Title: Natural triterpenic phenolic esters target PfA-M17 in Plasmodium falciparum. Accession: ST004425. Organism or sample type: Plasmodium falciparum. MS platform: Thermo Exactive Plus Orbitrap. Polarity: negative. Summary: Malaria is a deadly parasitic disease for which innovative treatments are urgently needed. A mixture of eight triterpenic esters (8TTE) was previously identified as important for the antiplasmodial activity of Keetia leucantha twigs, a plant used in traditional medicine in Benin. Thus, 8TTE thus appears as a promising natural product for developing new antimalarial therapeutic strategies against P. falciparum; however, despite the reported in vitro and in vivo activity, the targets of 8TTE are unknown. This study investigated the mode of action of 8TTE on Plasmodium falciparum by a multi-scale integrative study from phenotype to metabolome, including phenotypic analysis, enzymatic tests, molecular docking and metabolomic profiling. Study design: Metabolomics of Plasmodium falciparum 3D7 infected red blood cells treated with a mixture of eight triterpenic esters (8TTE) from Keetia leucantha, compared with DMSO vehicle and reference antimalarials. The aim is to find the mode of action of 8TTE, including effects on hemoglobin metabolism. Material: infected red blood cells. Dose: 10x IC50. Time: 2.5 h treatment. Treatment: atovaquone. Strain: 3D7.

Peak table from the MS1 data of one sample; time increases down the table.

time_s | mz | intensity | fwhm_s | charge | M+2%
811 | 243.122 | 5.6e5 | 12 | 1 | -
811 | 317.195 | 4.0e5 | 24 | 1 | -
811 | 289.164 | 2.3e6 | 25 | - | -
811 | 231.061 | 2.2e6 | 5 | 1 | -
811 | 233.157 | 1.5e6 | 25 | 1 | -
811 | 245.076 | 1.5e6 | 6 | 1 | -
811 | 131.071 | 1.2e6 | 15 | - | -
811 | 141.055 | 6.6e5 | 17 | - | -
811 | 149.008 | 5.9e5 | 5 | - | -
812 | 188.056 | 1.9e6 | 6 | 1 | -
813 | 141.016 | 3.0e6 | 4 | - | -
813 | 604.067 | 7.5e5 | 6 | 1 | -
814 | 587.027 | 5.8e5 | 6 | 1 | -
814 | 226.144 | 2.2e6 | 18 | - | -
814 | 217.107 | 9.8e5 | 40 | - | -
814 | 292.175 | 7.6e5 | 25 | - | -
814 | 144.102 | 4.1e5 | 27 | - | -
815 | 163.024 | 8.7e5 | 6 | - | -
815 | 158.081 | 7.6e5 | 16 | 1 | -
815 | 606.071 | 3.6e6 | 5 | 1 | 5
815 | 145.013 | 1.8e6 | 2 | - | -
816 | 219.086 | 6.7e5 | 5 | - | -
817 | 143.034 | 5.6e5 | 8 | - | -
817 | 226.144 | 3.2e6 | 7 | 1 | -
817 | 141.016 | 2.8e6 | 3 | - | -
817 | 199.006 | 4.4e5 | 6 | - | -
818 | 376.134 | 6.5e5 | 5 | 1 | -
819 | 212.128 | 9.5e5 | 17 | - | -
819 | 146.017 | 6.5e5 | 6 | - | -
819 | 272.149 | 4.3e5 | 19 | 1 | -
819 | 290.168 | 3.8e5 | 25 | - | -
821 | 218.138 | 3.9e6 | 8 | - | -
821 | 244.154 | 2.2e6 | 7 | - | -
821 | 260.149 | 1.7e6 | 27 | 1 | -
821 | 172.133 | 1.3e6 | 16 | 1 | -
821 | 256.191 | 1.2e6 | 13 | 1 | -
821 | 276.197 | 8.0e5 | 27 | - | -
821 | 182.118 | 7.5e5 | 17 | 1 | -
822 | 215.183 | 2.3e6 | 11 | 1 | -
822 | 149.008 | 1.6e6 | 5 | 1 | -
